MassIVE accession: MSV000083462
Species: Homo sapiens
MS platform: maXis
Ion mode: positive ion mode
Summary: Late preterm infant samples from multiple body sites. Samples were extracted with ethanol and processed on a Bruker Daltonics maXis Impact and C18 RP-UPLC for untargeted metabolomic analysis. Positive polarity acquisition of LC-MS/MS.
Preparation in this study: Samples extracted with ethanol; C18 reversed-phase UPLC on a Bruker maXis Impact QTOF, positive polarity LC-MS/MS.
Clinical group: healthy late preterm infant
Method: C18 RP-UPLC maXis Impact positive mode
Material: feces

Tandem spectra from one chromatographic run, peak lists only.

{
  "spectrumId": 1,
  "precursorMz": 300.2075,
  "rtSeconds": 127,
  "peak_list": [[89.061,44],[105.037,9],[122.039,6],[133.090,13],[137.063,100],[141.104,20],[181.067,7],[197.019,6],[211.111,9],[283.182,7]]
}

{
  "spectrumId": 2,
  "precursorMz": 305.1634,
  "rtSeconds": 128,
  "peak_list": [[105.036,1],[122.040,3],[123.048,1],[137.062,29],[138.066,2],[149.015,1],[149.061,1],[153.072,1],[181.069,1],[305.163,100]]
}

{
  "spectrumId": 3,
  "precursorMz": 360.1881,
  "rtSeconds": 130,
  "peak_list": [[81.037,4],[105.036,83],[106.041,6],[163.052,5],[163.079,100],[164.082,15],[181.054,10],[199.028,6],[217.043,17],[235.053,19]]
}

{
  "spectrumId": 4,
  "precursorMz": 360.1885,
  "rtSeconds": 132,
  "peak_list": [[105.036,89],[106.039,6],[163.079,100],[164.082,8],[181.054,10],[199.029,6],[201.026,7],[217.044,10],[219.036,7],[235.053,9]]
}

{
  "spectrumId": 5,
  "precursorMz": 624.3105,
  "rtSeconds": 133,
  "peak_list": [[476.005,3],[477.999,4],[540.018,11],[558.028,4],[622.042,100]]
}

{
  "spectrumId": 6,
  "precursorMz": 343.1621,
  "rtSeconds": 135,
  "peak_list": [[105.036,95],[106.039,8],[125.063,22],[153.058,62],[154.066,25],[163.080,99],[164.082,17],[170.065,7],[181.054,14],[185.085,100]]
}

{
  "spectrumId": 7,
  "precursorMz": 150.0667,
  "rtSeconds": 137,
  "peak_list": [[77.041,19],[89.040,3],[95.029,4],[95.052,31],[105.037,100],[106.041,7],[108.023,3]]
}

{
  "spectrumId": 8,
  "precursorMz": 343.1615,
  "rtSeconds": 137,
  "peak_list": [[105.037,100],[106.039,6],[125.063,14],[153.059,49],[154.066,16],[163.079,78],[164.083,17],[170.063,6],[181.053,13],[185.086,53]]
}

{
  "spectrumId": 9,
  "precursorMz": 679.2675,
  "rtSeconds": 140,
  "peak_list": [[185.086,2],[337.112,57],[338.114,9],[365.145,100],[366.147,25],[367.156,4]]
}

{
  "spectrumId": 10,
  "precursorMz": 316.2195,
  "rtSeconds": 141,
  "peak_list": [[81.073,4],[84.084,4],[102.095,36],[105.036,39],[115.042,5],[123.120,14],[128.110,3],[149.064,100],[150.068,13],[316.220,7]]
}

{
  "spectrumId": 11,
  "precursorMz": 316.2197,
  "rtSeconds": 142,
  "peak_list": [[81.073,5],[84.084,4],[102.094,59],[105.037,35],[115.041,7],[123.120,19],[128.111,5],[149.064,100],[150.067,10],[316.220,11]]
}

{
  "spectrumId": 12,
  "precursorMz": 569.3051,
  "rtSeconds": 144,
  "peak_list": [[164.112,13],[196.138,30],[230.143,9],[245.193,16],[277.198,9],[323.205,100],[324.208,21],[353.216,20],[371.227,25],[389.237,14]]
}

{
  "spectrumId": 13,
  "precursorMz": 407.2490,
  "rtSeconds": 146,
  "peak_list": [[86.100,15],[164.111,40],[194.122,14],[196.139,29],[212.134,44],[230.145,100],[323.205,87],[324.209,16],[353.215,12],[371.229,33]]
}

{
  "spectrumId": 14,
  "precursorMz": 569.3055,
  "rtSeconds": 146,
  "peak_list": [[164.111,10],[196.138,24],[230.144,8],[245.193,12],[323.204,100],[324.209,16],[353.216,15],[371.227,21],[389.238,12],[533.282,9]]
}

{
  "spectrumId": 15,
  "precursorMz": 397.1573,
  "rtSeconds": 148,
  "peak_list": [[140.047,6],[149.066,15],[167.075,39],[189.056,6],[215.029,7],[234.092,42],[235.096,21],[236.106,5],[285.067,5],[397.157,100]]
}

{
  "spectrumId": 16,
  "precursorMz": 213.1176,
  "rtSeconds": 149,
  "peak_list": [[103.057,14],[105.038,64],[105.074,23],[107.052,56],[123.047,26],[135.084,27],[149.064,31],[152.052,14],[167.076,100],[168.079,20]]
}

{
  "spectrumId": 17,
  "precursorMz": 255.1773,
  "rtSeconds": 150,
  "peak_list": [[107.062,13],[108.072,16],[121.080,9],[135.092,9],[191.159,45],[219.155,100],[220.160,7],[237.166,78],[238.172,12],[255.177,78]]
}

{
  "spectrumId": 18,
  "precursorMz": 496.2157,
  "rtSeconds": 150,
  "peak_list": [[153.059,18],[154.066,6],[170.061,8],[185.086,100],[186.090,11],[194.063,5],[197.087,6],[209.086,8],[227.098,8],[251.131,12]]
}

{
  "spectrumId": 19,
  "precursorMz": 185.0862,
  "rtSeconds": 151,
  "peak_list": [[95.016,37],[99.048,14],[110.040,61],[111.047,55],[125.064,100],[127.042,53],[139.043,85],[153.059,32],[154.066,45],[155.040,16]]
}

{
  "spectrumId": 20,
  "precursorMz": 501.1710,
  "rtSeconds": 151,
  "peak_list": [[153.059,4],[185.086,21],[186.090,3],[232.067,2],[237.036,2],[259.070,3],[268.078,3],[317.093,3],[403.101,4],[501.171,100]]
}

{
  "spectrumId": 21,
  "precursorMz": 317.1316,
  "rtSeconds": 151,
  "peak_list": [[105.037,37],[149.064,100],[150.067,12],[167.075,20],[178.067,25],[179.039,12],[182.063,48],[194.063,54],[197.087,49],[209.086,19]]
}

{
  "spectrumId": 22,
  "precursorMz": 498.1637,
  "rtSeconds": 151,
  "peak_list": [[153.059,19],[154.066,6],[170.062,5],[185.086,100],[186.089,8],[197.086,5],[209.087,10],[227.098,8],[259.072,5],[403.100,6]]
}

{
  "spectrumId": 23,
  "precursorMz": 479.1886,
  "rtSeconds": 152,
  "peak_list": [[167.076,49],[185.086,83],[194.062,77],[197.086,84],[209.087,100],[227.098,64],[251.098,29],[251.132,83],[263.098,33],[281.110,27]]
}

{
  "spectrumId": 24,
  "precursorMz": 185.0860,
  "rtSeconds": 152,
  "peak_list": [[95.016,41],[110.040,49],[111.047,36],[125.064,100],[127.042,46],[139.042,84],[140.050,10],[153.058,29],[154.067,50],[155.036,16]]
}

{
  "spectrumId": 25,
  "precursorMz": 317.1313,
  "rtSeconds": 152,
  "peak_list": [[105.037,33],[149.064,100],[150.068,8],[167.075,12],[178.067,16],[179.039,8],[182.062,29],[194.062,27],[197.086,27],[209.086,8]]
}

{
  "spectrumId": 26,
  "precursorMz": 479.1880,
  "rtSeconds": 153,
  "peak_list": [[167.074,48],[185.086,100],[194.063,63],[195.070,33],[197.087,71],[209.086,94],[227.098,55],[251.098,27],[251.133,38],[263.096,33]]
}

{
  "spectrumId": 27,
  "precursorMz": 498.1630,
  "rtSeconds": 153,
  "peak_list": [[133.054,6],[153.059,21],[154.067,6],[170.062,6],[185.086,100],[186.089,11],[197.085,7],[209.085,10],[227.098,9],[283.161,6]]
}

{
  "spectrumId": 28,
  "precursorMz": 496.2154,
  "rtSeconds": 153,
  "peak_list": [[153.059,30],[154.066,8],[170.061,8],[185.086,100],[186.090,10],[194.061,7],[197.085,9],[227.096,10],[251.131,7],[283.159,9]]
}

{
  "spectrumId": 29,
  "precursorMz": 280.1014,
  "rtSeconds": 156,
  "peak_list": [[92.053,37],[108.048,59],[122.075,9],[124.090,100],[125.093,11],[156.016,50],[186.039,15],[204.049,67],[205.051,7],[213.119,20]]
}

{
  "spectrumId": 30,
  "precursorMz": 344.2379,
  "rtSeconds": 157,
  "peak_list": [[87.047,4],[89.063,100],[90.068,7],[105.037,46],[133.090,77],[134.093,4],[163.080,43],[164.085,8],[177.118,23],[327.209,7]]
}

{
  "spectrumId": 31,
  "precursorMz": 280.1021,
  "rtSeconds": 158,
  "peak_list": [[92.053,36],[108.048,59],[122.075,8],[124.091,100],[125.093,8],[156.016,48],[186.038,15],[204.050,62],[205.052,6],[213.119,20]]
}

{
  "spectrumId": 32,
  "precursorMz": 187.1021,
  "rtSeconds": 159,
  "peak_list": [[67.058,8],[79.058,32],[81.073,29],[93.073,9],[95.051,9],[95.089,100],[96.093,6],[105.050,6],[105.073,29],[123.084,68]]
}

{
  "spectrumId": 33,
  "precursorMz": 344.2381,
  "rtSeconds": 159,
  "peak_list": [[89.064,25],[105.037,77],[106.040,10],[133.089,17],[154.069,7],[163.080,100],[164.081,17],[177.120,6],[185.085,8],[261.072,7]]
}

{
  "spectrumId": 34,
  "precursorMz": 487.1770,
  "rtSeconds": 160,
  "peak_list": [[209.084,40],[210.088,5],[216.128,3],[226.032,4],[241.146,2],[261.070,3],[267.126,2],[301.082,100],[302.085,17],[303.080,7]]
}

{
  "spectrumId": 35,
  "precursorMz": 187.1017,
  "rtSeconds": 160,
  "peak_list": [[67.059,8],[79.057,39],[81.073,41],[93.072,15],[95.052,11],[95.089,100],[96.092,11],[105.045,7],[105.073,22],[123.085,65]]
}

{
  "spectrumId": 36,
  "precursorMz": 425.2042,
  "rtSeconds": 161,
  "peak_list": [[116.074,17],[120.084,18],[198.095,13],[241.148,14],[246.120,22],[263.147,16],[264.131,100],[265.135,16],[341.161,46],[389.182,50]]
}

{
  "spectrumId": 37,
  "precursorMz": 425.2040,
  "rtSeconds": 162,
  "peak_list": [[116.074,19],[120.084,24],[198.096,13],[228.108,12],[246.121,13],[263.146,11],[264.131,100],[265.134,20],[341.159,54],[389.182,43]]
}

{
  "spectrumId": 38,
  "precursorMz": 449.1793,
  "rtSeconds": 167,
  "peak_list": [[130.070,18],[146.065,6],[156.083,8],[167.076,11],[183.099,26],[184.081,79],[185.084,12],[229.104,100],[230.106,10],[233.086,9]]
}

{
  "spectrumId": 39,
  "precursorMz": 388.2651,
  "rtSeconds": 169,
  "peak_list": [[89.063,95],[90.066,7],[95.086,4],[107.074,3],[133.090,100],[134.094,6],[149.101,3],[177.118,35],[327.212,5],[371.237,15]]
}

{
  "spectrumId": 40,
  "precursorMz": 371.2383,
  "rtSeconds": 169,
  "peak_list": [[87.047,6],[89.063,100],[90.068,6],[123.086,4],[133.090,63],[147.086,5],[149.065,10],[177.120,14],[239.146,4],[369.174,5]]
}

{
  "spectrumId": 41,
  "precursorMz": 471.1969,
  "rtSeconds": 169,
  "peak_list": [[105.038,3],[181.054,8],[185.047,5],[234.094,33],[235.099,5],[243.092,4],[259.089,11],[283.163,4],[441.185,6],[471.197,100]]
}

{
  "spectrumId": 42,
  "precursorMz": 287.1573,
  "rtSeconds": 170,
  "peak_list": [[107.052,32],[124.054,8],[135.083,14],[144.068,9],[154.066,10],[163.080,32],[167.075,100],[168.080,14],[172.066,13],[195.107,21]]
}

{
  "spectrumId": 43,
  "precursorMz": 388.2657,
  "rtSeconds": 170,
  "peak_list": [[87.048,5],[89.063,100],[90.067,3],[133.090,80],[134.091,5],[137.099,5],[177.118,20],[205.097,3],[327.211,3],[371.240,8]]
}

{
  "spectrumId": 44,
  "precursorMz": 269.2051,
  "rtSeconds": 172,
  "peak_list": [[70.068,100],[112.091,23],[129.073,10],[131.090,12],[141.075,11],[159.087,17],[204.083,14],[215.030,9],[249.121,9],[267.165,15]]
}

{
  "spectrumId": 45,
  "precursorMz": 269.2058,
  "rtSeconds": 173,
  "peak_list": [[70.069,100],[71.072,7],[112.090,17],[144.062,9],[159.085,13],[171.085,6],[173.102,6],[175.082,6],[215.030,7],[267.163,7]]
}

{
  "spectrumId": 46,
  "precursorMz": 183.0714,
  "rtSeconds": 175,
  "peak_list": [[65.044,8],[77.042,15],[95.052,100],[97.033,16],[97.974,12],[105.048,32],[121.043,9],[123.048,19],[125.028,44],[140.051,43]]
}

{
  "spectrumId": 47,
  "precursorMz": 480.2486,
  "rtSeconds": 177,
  "peak_list": [[164.112,23],[188.077,22],[196.140,12],[205.104,12],[212.134,32],[230.146,100],[231.150,14],[396.204,48],[397.207,12],[444.228,25]]
}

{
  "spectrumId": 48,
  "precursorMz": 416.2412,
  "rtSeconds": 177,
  "peak_list": [[81.072,5],[102.096,6],[115.043,9],[123.121,22],[159.070,31],[202.113,21],[216.130,100],[217.133,10],[242.147,6],[416.241,12]]
}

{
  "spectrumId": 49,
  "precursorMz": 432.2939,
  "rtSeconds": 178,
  "peak_list": [[87.047,5],[89.063,88],[90.067,3],[133.090,100],[134.093,4],[177.118,33],[221.145,5],[231.065,3],[371.240,5],[415.268,15]]
}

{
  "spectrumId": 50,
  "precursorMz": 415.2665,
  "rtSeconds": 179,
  "peak_list": [[89.063,49],[115.042,8],[123.121,22],[133.090,42],[145.055,29],[159.071,10],[177.117,7],[202.114,100],[203.118,9],[216.130,39]]
}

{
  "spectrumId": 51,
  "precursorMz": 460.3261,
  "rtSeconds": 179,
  "peak_list": [[133.091,7],[213.049,8],[229.085,5],[231.061,36],[247.094,11],[249.073,48],[287.090,39],[305.100,100],[306.103,13],[458.201,8]]
}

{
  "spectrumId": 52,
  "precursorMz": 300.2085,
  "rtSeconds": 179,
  "peak_list": [[81.073,21],[102.095,76],[123.121,46],[145.054,48],[159.070,24],[202.114,100],[213.051,29],[216.129,33],[231.061,63],[249.071,44]]
}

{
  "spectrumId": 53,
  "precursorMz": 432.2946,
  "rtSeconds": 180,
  "peak_list": [[89.063,81],[133.091,100],[151.044,16],[177.118,31],[221.145,12],[231.063,26],[249.074,21],[261.119,15],[305.101,11],[415.265,14]]
}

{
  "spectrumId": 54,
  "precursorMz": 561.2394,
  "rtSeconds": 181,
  "peak_list": [[167.075,8],[213.051,13],[231.061,43],[249.073,89],[250.076,9],[337.116,27],[387.145,100],[388.149,18],[389.149,5],[405.157,5]]
}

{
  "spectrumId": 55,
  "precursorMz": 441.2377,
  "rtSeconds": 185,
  "peak_list": [[120.085,60],[198.098,42],[230.125,17],[246.121,19],[264.132,71],[279.180,14],[357.193,100],[358.196,21],[387.204,19],[405.216,36]]
}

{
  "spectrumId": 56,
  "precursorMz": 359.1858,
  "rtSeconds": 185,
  "peak_list": [[105.038,49],[137.064,19],[161.066,12],[163.081,60],[199.071,22],[215.064,11],[217.081,65],[233.077,14],[235.093,100],[285.122,9]]
}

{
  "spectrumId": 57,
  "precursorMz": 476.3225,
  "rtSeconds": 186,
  "peak_list": [[87.048,6],[89.063,93],[90.067,5],[133.090,100],[134.094,8],[177.118,36],[184.083,6],[216.129,11],[229.104,10],[459.296,14]]
}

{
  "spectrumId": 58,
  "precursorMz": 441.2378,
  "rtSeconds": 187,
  "peak_list": [[120.085,46],[198.098,45],[210.120,19],[230.126,12],[246.122,20],[264.132,61],[357.193,100],[358.195,19],[387.204,18],[405.215,19]]
}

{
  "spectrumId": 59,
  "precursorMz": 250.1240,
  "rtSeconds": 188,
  "peak_list": [[128.066,43],[129.073,73],[131.091,45],[141.076,43],[144.062,49],[157.072,60],[159.085,100],[170.079,44],[203.077,53],[204.085,45]]
}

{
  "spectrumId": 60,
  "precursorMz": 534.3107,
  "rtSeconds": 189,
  "peak_list": [[70.068,6],[86.100,4],[116.075,7],[181.103,7],[195.109,12],[209.100,8],[211.150,5],[213.131,100],[214.135,13],[326.220,5]]
}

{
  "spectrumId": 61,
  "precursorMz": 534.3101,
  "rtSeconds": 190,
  "peak_list": [[70.069,5],[86.100,4],[116.075,9],[167.077,4],[181.104,7],[209.099,8],[213.131,100],[214.134,14],[291.131,10],[326.219,4]]
}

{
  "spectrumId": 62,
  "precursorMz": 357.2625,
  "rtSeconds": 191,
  "peak_list": [[70.069,100],[105.037,42],[112.091,65],[163.082,48],[170.066,10],[181.058,9],[355.188,11],[355.224,12],[355.295,9],[357.264,14]]
}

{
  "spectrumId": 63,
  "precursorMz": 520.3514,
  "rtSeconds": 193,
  "peak_list": [[87.048,5],[89.064,79],[90.067,5],[133.091,100],[134.094,6],[177.119,39],[178.122,4],[221.146,5],[503.323,14],[504.328,6]]
}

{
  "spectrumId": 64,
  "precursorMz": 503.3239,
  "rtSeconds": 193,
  "peak_list": [[87.048,11],[89.064,100],[133.091,80],[177.120,23],[181.056,7],[221.145,6],[261.115,10],[265.117,8],[265.149,10],[291.130,6]]
}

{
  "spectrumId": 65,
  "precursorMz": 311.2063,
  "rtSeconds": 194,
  "peak_list": [[105.038,38],[149.066,95],[165.144,26],[179.124,14],[193.140,63],[211.153,15],[265.199,7],[293.196,92],[294.200,18],[311.208,100]]
}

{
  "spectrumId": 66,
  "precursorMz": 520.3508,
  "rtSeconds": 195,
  "peak_list": [[89.064,78],[133.090,100],[134.076,31],[156.087,67],[174.098,37],[249.121,28],[265.150,33],[293.147,52],[293.173,30],[307.162,27]]
}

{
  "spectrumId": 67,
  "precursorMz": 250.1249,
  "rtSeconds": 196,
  "peak_list": [[128.067,45],[129.075,79],[131.091,44],[141.076,55],[144.062,49],[157.071,56],[159.087,100],[170.080,56],[203.078,46],[204.085,45]]
}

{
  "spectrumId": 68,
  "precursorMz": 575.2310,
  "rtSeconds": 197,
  "peak_list": [[167.077,5],[233.089,3],[249.121,21],[250.125,5],[251.127,4],[307.165,4],[337.118,7],[365.149,5],[495.171,10],[575.230,100]]
}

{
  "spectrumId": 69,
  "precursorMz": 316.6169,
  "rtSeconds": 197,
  "peak_list": [[98.979,6],[105.038,40],[106.041,4],[149.065,100],[150.070,11],[151.045,4],[159.087,3],[167.078,6],[187.082,3],[249.119,7]]
}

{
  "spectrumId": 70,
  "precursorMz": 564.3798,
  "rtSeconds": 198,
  "peak_list": [[89.064,57],[131.075,6],[133.091,100],[134.095,7],[177.118,42],[178.123,7],[221.147,8],[249.122,6],[337.118,7],[547.352,21]]
}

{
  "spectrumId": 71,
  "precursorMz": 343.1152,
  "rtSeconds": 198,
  "peak_list": [[105.038,35],[125.065,4],[140.052,11],[153.061,8],[155.075,5],[163.081,28],[171.070,5],[181.056,100],[182.060,10],[341.208,9]]
}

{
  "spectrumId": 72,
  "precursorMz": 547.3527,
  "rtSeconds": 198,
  "peak_list": [[89.064,88],[133.090,100],[177.119,32],[181.054,13],[283.162,14],[285.140,100],[307.162,17],[319.117,14],[337.118,61],[545.217,11]]
}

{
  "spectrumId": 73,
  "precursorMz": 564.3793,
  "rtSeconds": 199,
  "peak_list": [[89.064,56],[133.091,85],[177.119,35],[245.078,24],[249.121,32],[263.090,43],[267.168,28],[301.107,37],[307.164,23],[319.118,100]]
}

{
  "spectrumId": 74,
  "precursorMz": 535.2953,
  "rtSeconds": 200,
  "peak_list": [[109.105,25],[133.106,8],[135.122,43],[137.102,11],[175.155,26],[193.166,53],[211.177,100],[212.181,17],[213.131,32],[267.167,11]]
}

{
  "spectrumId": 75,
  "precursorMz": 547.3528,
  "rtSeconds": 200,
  "peak_list": [[89.064,17],[249.120,13],[263.089,28],[267.167,55],[285.141,43],[301.108,41],[307.162,26],[319.118,100],[337.117,49],[545.286,23]]
}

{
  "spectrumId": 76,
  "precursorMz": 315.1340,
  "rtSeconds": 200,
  "peak_list": [[105.038,39],[106.041,3],[149.065,100],[150.069,12],[211.083,2],[252.207,3],[270.216,4]]
}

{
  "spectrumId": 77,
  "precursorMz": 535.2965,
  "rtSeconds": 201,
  "peak_list": [[135.123,22],[175.155,15],[181.056,15],[193.166,24],[211.177,59],[213.132,100],[214.136,19],[267.166,75],[291.131,20],[293.148,28]]
}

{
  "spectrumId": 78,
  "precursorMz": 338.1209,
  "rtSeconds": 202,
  "peak_list": [[107.090,61],[123.087,77],[139.081,76],[181.056,81],[217.088,66],[290.192,65],[319.213,61],[320.195,100],[321.176,75],[338.124,74]]
}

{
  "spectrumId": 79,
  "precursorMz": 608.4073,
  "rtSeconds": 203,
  "peak_list": [[89.063,60],[133.091,100],[134.095,8],[177.119,47],[221.147,12],[267.167,55],[268.171,9],[365.149,9],[591.380,23],[608.407,10]]
}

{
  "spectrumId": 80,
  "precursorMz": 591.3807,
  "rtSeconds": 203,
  "peak_list": [[87.049,8],[89.064,78],[131.075,7],[133.092,100],[134.094,8],[177.119,28],[267.168,25],[279.130,6],[337.116,11],[351.195,11]]
}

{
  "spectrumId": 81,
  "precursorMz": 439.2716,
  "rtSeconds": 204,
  "peak_list": [[70.069,8],[72.085,26],[86.102,8],[116.076,100],[129.071,8],[197.135,43],[198.139,6],[215.147,11],[225.133,9],[437.241,12]]
}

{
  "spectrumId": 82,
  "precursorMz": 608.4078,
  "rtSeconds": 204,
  "peak_list": [[89.064,17],[133.092,32],[177.118,11],[267.167,100],[268.170,14],[293.148,5],[337.116,4],[363.153,4],[365.151,9],[367.184,4]]
}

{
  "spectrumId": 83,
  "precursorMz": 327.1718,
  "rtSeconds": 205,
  "peak_list": [[131.054,13],[133.070,19],[137.065,100],[145.072,12],[151.082,13],[163.082,28],[203.068,13],[283.133,13],[301.142,23],[325.211,36]]
}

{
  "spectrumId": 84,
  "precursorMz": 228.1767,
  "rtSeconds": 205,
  "peak_list": [[81.075,27],[93.074,29],[95.090,25],[107.090,50],[109.105,78],[123.085,51],[125.102,41],[133.107,34],[149.137,28],[151.117,100]]
}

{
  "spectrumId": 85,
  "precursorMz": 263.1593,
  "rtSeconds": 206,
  "peak_list": [[79.059,12],[83.090,33],[97.105,77],[107.090,35],[125.101,100],[135.086,12],[171.108,26],[189.120,36],[227.136,30],[245.149,12]]
}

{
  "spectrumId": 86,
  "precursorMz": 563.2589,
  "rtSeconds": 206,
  "peak_list": [[227.068,4],[245.078,12],[247.103,3],[263.090,25],[285.142,3],[301.108,41],[302.111,6],[319.119,100],[320.122,14],[563.259,7]]
}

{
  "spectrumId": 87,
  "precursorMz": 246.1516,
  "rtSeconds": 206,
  "peak_list": [[79.059,34],[81.074,33],[83.090,64],[97.105,100],[107.090,58],[125.101,93],[135.087,20],[171.108,31],[189.119,25],[227.136,19]]
}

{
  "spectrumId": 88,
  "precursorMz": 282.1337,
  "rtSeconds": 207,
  "peak_list": [[83.090,22],[97.105,49],[107.091,20],[125.101,62],[171.108,19],[189.119,22],[227.069,48],[227.136,37],[245.079,100],[263.091,58]]
}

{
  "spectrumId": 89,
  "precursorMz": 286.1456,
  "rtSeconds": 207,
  "peak_list": [[101.063,15],[111.086,21],[125.066,100],[139.080,16],[145.106,15],[191.117,17],[209.126,42],[233.126,17],[251.139,16],[286.146,15]]
}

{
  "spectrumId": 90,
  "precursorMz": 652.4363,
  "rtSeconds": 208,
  "peak_list": [[89.064,37],[133.092,74],[177.120,31],[221.146,5],[307.164,9],[337.118,100],[338.121,21],[393.202,7],[635.410,13],[652.437,9]]
}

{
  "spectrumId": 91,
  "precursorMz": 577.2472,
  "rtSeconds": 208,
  "peak_list": [[167.078,5],[265.153,5],[267.167,10],[291.133,5],[307.163,12],[308.167,3],[319.121,3],[337.118,13],[365.152,4],[577.247,100]]
}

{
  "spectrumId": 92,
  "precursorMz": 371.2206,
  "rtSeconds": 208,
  "peak_list": [[107.090,13],[121.106,6],[133.106,100],[135.086,26],[135.119,7],[137.102,88],[149.139,20],[191.152,23],[240.094,9],[369.240,23]]
}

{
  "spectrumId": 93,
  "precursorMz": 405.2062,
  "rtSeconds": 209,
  "peak_list": [[107.053,9],[131.056,9],[149.067,12],[161.067,11],[163.082,10],[167.077,100],[168.080,11],[179.076,7],[193.093,14],[195.110,9]]
}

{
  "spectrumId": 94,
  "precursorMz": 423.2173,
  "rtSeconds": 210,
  "peak_list": [[145.071,7],[163.083,9],[167.076,100],[168.081,12],[173.067,8],[193.093,12],[205.092,8],[206.098,8],[218.098,7],[423.218,9]]
}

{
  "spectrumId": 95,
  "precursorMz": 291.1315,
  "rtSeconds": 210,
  "peak_list": [[107.055,6],[123.121,6],[149.065,6],[159.088,8],[179.112,6],[227.068,7],[245.078,17],[263.092,8],[289.116,7],[291.130,100]]
}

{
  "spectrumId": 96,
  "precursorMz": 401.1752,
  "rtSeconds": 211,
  "peak_list": [[167.077,11],[211.102,100],[212.106,11],[217.095,11],[229.100,10],[247.110,6],[249.102,5],[315.098,8],[337.173,5],[383.179,13]]
}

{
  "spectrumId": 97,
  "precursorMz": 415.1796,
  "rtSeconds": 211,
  "peak_list": [[173.066,6],[205.095,6],[209.056,5],[227.067,28],[245.079,83],[246.083,8],[263.090,100],[264.094,10],[281.102,6],[415.179,7]]
}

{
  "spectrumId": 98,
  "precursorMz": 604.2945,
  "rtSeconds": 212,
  "peak_list": [[227.068,7],[245.079,26],[246.082,2],[263.090,60],[264.094,6],[281.102,4],[415.180,100],[416.184,21],[417.185,4],[433.191,5]]
}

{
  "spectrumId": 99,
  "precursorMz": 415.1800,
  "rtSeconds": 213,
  "peak_list": [[189.051,5],[209.058,6],[227.068,35],[228.073,3],[245.079,91],[246.083,6],[263.090,100],[264.095,7],[281.102,6],[415.179,6]]
}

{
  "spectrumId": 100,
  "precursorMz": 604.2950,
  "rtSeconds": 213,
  "peak_list": [[227.068,7],[245.079,30],[246.084,3],[263.090,68],[264.094,6],[281.101,4],[415.180,100],[416.183,19],[417.184,4],[433.191,5]]
}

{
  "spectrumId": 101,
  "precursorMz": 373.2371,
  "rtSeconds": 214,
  "peak_list": [[109.106,71],[123.086,14],[133.107,23],[135.122,100],[137.102,30],[151.118,15],[151.154,28],[175.155,44],[193.166,72],[211.178,64]]
}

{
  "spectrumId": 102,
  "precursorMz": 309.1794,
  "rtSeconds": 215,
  "peak_list": [[105.075,3],[109.070,4],[121.072,3],[123.084,3],[149.100,4],[245.081,5],[263.088,3],[289.151,7],[307.164,100],[309.179,58]]
}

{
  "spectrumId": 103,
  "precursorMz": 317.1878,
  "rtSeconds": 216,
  "peak_list": [[105.039,8],[107.054,100],[108.057,8],[121.070,3],[133.071,26],[145.071,7],[147.087,11],[149.066,20],[161.103,4],[187.119,9]]
}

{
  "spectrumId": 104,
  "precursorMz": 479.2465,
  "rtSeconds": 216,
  "peak_list": [[107.054,100],[108.057,8],[133.070,28],[145.071,6],[147.086,15],[149.066,8],[161.103,9],[173.067,6],[187.119,35],[281.165,17]]
}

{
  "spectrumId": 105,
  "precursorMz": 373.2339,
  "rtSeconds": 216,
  "peak_list": [[109.106,59],[119.091,19],[133.095,19],[135.122,100],[137.102,43],[149.067,25],[151.154,20],[175.158,45],[193.165,56],[211.177,50]]
}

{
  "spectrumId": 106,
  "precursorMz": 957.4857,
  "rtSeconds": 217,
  "peak_list": [[107.054,72],[133.070,16],[147.087,9],[161.103,7],[187.120,38],[281.165,100],[282.168,22],[299.176,33],[300.180,8],[317.188,23]]
}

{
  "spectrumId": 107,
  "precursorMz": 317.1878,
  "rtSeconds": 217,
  "peak_list": [[105.039,15],[107.054,100],[108.058,8],[133.070,26],[145.071,8],[147.087,10],[149.066,40],[150.069,5],[161.103,4],[187.120,8]]
}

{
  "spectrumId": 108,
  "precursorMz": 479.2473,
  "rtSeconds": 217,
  "peak_list": [[107.054,100],[108.057,12],[133.070,26],[145.070,6],[147.087,15],[149.066,7],[161.103,9],[173.067,6],[187.119,29],[281.165,16]]
}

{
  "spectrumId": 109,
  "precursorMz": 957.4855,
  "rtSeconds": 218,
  "peak_list": [[107.054,85],[133.070,20],[147.086,9],[161.103,9],[187.119,47],[281.165,100],[282.169,27],[299.176,36],[300.180,9],[317.189,24]]
}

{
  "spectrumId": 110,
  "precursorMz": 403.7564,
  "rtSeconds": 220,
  "peak_list": [[89.064,100],[133.091,59],[161.071,33],[207.065,37],[218.108,33],[233.079,26],[240.123,30],[251.088,50],[277.107,33],[381.213,36]]
}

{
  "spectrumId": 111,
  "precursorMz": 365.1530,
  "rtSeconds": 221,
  "peak_list": [[98.980,28],[105.039,36],[107.054,100],[149.067,31],[215.033,34],[265.087,26],[267.067,20],[285.075,20],[349.214,59],[363.196,38]]
}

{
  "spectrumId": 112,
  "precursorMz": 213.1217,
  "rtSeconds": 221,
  "peak_list": [[77.043,7],[95.054,10],[105.039,100],[106.042,10],[149.066,51],[150.070,7]]
}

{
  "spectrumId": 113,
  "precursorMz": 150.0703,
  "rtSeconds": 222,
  "peak_list": [[77.043,22],[95.054,30],[96.057,2],[105.040,100],[106.044,8]]
}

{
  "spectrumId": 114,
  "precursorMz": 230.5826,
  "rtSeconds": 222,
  "peak_list": [[95.054,13],[105.039,100],[106.042,9],[149.067,49],[150.070,8],[160.999,12],[179.010,31],[197.021,51],[215.033,76],[216.036,7]]
}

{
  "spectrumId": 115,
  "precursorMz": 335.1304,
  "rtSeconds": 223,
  "peak_list": [[105.039,91],[149.067,20],[163.036,21],[179.010,24],[197.021,37],[207.064,16],[215.033,60],[230.081,100],[267.066,35],[285.078,52]]
}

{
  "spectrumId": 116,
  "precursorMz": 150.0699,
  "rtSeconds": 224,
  "peak_list": [[77.043,23],[95.054,32],[96.057,2],[105.040,100],[106.044,7]]
}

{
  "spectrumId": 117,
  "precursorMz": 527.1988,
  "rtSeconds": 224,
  "peak_list": [[140.053,3],[153.062,9],[154.069,3],[155.077,4],[181.058,100],[182.061,10],[185.089,23],[186.092,2],[199.069,4],[325.107,6]]
}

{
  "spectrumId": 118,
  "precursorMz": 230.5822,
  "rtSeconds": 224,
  "peak_list": [[95.054,12],[105.039,100],[106.043,9],[149.066,42],[150.069,9],[160.999,11],[179.010,31],[197.022,53],[215.032,82],[216.036,9]]
}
